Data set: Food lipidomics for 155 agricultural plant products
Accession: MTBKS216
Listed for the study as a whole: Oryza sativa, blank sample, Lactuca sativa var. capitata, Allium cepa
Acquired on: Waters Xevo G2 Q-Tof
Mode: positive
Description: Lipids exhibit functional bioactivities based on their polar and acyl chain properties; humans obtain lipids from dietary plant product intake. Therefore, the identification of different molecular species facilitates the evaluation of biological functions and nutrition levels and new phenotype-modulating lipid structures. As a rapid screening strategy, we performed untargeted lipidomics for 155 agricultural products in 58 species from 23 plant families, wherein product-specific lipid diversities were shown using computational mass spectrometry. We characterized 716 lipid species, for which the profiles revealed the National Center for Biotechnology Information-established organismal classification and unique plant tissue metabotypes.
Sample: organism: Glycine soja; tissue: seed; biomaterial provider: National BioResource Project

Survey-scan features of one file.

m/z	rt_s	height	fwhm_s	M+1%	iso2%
992.946	709	8.9e2	4	-	-
211.132	709	8.8e2	8	-	-
279.159	709	2.3e3	15	-	-
205.087	709	1.1e3	2	-	-
874.786	709	8.9e2	2	52	-
195.122	709	8.3e2	7	-	-
195.140	710	8.7e2	2	-	-
167.035	710	6.5e2	7	-	-
167.105	710	5.6e2	2	-	-
399.346	710	1.2e3	4	-	-
195.100	710	6.4e2	2	-	-
255.195	710	8.5e2	2	-	-
171.102	710	6.9e2	3	-	-
127.073	710	6.0e2	4	-	-
227.127	710	1.2e3	6	-	-
169.084	710	1.1e3	2	-	-
449.329	710	5.6e2	2	-	-
228.195	711	2.3e3	5	-	-
190.958	711	1.4e3	9	-	-
714.507	711	1.1e3	2	-	-
413.261	711	6.3e2	4	-	-
896.752	711	9.2e2	3	-	-
230.175	711	7.3e2	2	-	-
898.769	711	1.5e3	1	-	-
897.780	711	7.1e2	2	-	-
901.799	711	6.0e2	6	-	-
894.745	711	1.3e3	3	-	-
371.311	711	9.2e2	2	-	-
716.515	711	9.0e2	2	-	-
874.771	711	8.6e2	2	-	-
876.788	711	5.9e2	6	-	-
421.338	711	5.9e2	3	-	-
183.102	712	7.7e2	19	-	-
128.106	712	5.6e2	3	-	-
185.119	712	7.2e2	2	-	-
175.145	712	5.7e2	1	-	-
449.339	712	1.3e3	6	-	-
399.351	712	1.2e3	2	-	-
690.504	712	8.6e2	8	-	-
199.169	712	7.1e2	2	-	-
169.086	713	1.4e3	1	15	-
141.090	713	9.8e2	2	-	-
899.792	713	9.8e2	4	-	-
873.780	713	9.3e2	1	-	-
253.137	713	6.0e2	3	-	-
897.748	713	5.9e2	3	-	-
900.794	713	1.3e3	9	-	-
371.316	713	1.1e3	2	-	-
872.755	713	5.8e2	3	-	-
280.163	713	5.7e2	2	-	-
894.730	714	8.3e2	4	-	-
139.047	714	6.5e2	4	-	-
157.091	714	5.7e2	2	-	-
428.380	714	6.7e2	8	-	-
246.171	714	6.7e2	4	-	-
111.091	714	6.3e2	2	-	-
229.144	714	5.7e2	7	-	-
1197.135	715	8.8e2	2	-	-
902.808	715	8.4e2	5	-	-
894.780	715	6.2e2	3	-	-
422.285	715	7.5e2	2	-	-
227.125	715	7.5e2	2	-	-
990.954	715	5.9e2	3	-	-
183.103	715	9.8e2	9	-	-
444.404	715	6.8e2	6	-	-
199.098	715	6.4e2	1	-	-
1195.109	716	1.2e3	2	-	-
171.145	716	1.0e3	1	-	-
193.145	716	9.3e2	4	-	-
897.774	716	7.3e2	1	-	-
293.196	716	6.1e2	2	-	-
714.499	716	1.1e3	7	-	-
485.436	716	5.8e2	3	-	-
190.959	717	1.3e3	7	-	-
151.096	717	1.3e3	11	-	-
153.089	717	7.4e2	4	-	-
895.771	717	9.6e2	2	-	-
227.131	717	8.8e2	3	-	-
872.759	717	1.8e3	2	70	-
1017.962	717	1.7e3	4	-	-
155.111	717	8.1e2	3	-	-
902.821	717	8.1e2	3	-	-
894.780	717	6.5e2	2	-	-
1017.949	717	9.9e2	3	-	-
1197.156	717	7.3e2	2	81	-
269.241	717	7.0e2	2	-	-
169.120	717	6.8e2	2	-	-
251.185	718	2.3e3	11	-	-
894.758	718	1.5e3	2	70	-
898.783	718	1.4e3	5	72	-
714.509	718	8.6e2	2	-	-
207.162	718	6.5e2	3	-	-
436.339	718	6.4e2	2	-	-
171.147	718	1.0e3	4	-	-
170.124	719	1.6e3	2	-	-
371.316	719	1.2e3	6	-	-
123.077	719	6.3e2	1	-	-
870.761	719	7.6e2	1	-	-
171.133	719	6.1e2	2	-	-
1016.958	719	2.2e3	9	-	-
157.085	720	8.8e2	3	-	-
309.227	720	5.6e2	2	-	-
228.201	720	1.4e3	2	-	-
444.398	720	1.1e3	2	-	-
1198.122	720	8.3e2	4	-	-
420.322	720	1.4e3	3	-	-
872.767	720	1.1e3	8	-	-
716.499	720	6.0e2	2	-	-
400.347	720	6.5e2	2	-	-
171.149	721	1.0e3	3	-	-
849.763	721	7.0e2	1	-	-
413.265	721	6.6e2	3	-	-
171.095	721	6.3e2	2	-	-
309.214	721	5.6e2	3	-	-
279.161	721	2.1e3	8	-	-
428.378	721	7.5e2	2	-	-
201.108	722	5.8e2	2	-	-
900.794	722	8.1e2	4	63	-
874.779	722	7.2e2	3	-	-
103.112	722	1.5e3	9	-	-
371.320	722	8.2e2	3	-	-
262.162	722	7.1e2	2	-	-
102.092	722	6.5e2	3	-	-
269.247	722	6.4e2	3	-	-
217.109	722	6.0e2	2	-	-
413.269	723	6.1e2	2	-	-
255.157	723	5.9e2	2	-	-
117.090	723	5.7e2	1	-	-
309.224	723	7.2e2	2	-	-
169.088	723	1.3e3	5	-	-
183.104	723	8.9e2	10	-	-
237.168	723	6.5e2	4	-	-
190.957	724	1.5e3	15	-	-
211.134	724	9.5e2	4	-	-
185.115	724	5.8e2	3	-	-
690.512	724	7.9e2	2	-	-
114.091	724	5.9e2	10	-	-
896.753	725	1.3e3	8	-	-
102.089	725	8.5e2	2	-	-
371.316	725	8.2e2	2	-	-
251.185	726	1.9e3	8	-	-
237.174	726	6.2e2	2	-	-
873.761	726	6.6e2	2	-	-
239.128	726	6.3e2	2	-	-
900.798	726	1.0e3	1	60	-
874.781	726	7.1e2	6	-	-
894.756	727	8.8e2	5	-	-
207.159	727	7.1e2	6	-	-
939.806	727	6.5e2	2	-	-
897.767	727	9.9e2	3	-	-
157.084	727	7.8e2	4	-	-
171.102	727	5.9e2	7	-	-
870.741	727	8.0e2	4	-	-
229.138	727	5.9e2	4	-	-
228.197	728	2.2e3	7	-	-
444.405	728	9.1e2	7	-	-
902.814	728	6.8e2	6	-	-
213.149	728	6.0e2	6	-	-
898.776	728	1.2e3	3	-	-
877.819	728	8.0e2	1	-	-
141.092	728	6.3e2	3	-	-
190.954	729	1.0e3	3	-	-
413.261	729	7.1e2	7	-	-
123.083	729	6.1e2	3	-	-
393.285	729	5.7e2	2	-	-
193.147	729	8.6e2	3	-	-
205.084	729	6.0e2	3	-	-
422.318	729	5.9e2	3	-	-
185.117	729	5.8e2	2	-	-
874.774	729	7.0e2	2	-	-
427.371	730	1.6e3	2	19	-
894.759	730	6.9e2	3	-	-
229.143	730	6.0e2	1	-	-
279.158	730	2.0e3	6	-	-
193.119	730	1.0e3	1	-	-
193.144	730	1.6e3	7	-	-
420.319	730	1.5e3	8	-	-
227.129	730	1.1e3	6	-	-
171.147	730	7.3e2	3	-	-
167.107	730	6.4e2	2	-	-
894.741	731	8.9e2	2	-	-
215.127	731	8.2e2	2	-	-
900.794	731	8.4e2	10	-	-
182.186	731	7.8e2	2	-	-
237.171	731	9.2e2	2	-	-
157.087	732	9.6e2	2	-	-
195.122	732	8.7e2	8	-	-
213.110	732	8.1e2	2	-	-
187.099	732	6.1e2	4	-	-
897.762	733	6.6e2	2	-	-
449.328	733	7.6e2	2	-	-
114.093	733	6.3e2	5	-	-
436.348	733	6.0e2	1	-	-
899.775	733	5.8e2	2	-	-
371.318	733	9.9e2	4	-	-
207.159	733	9.1e2	3	-	-
413.254	733	1.1e3	1	-	-
477.360	733	8.9e2	3	-	-
195.126	733	8.6e2	5	-	-
253.140	733	6.8e2	1	-	-
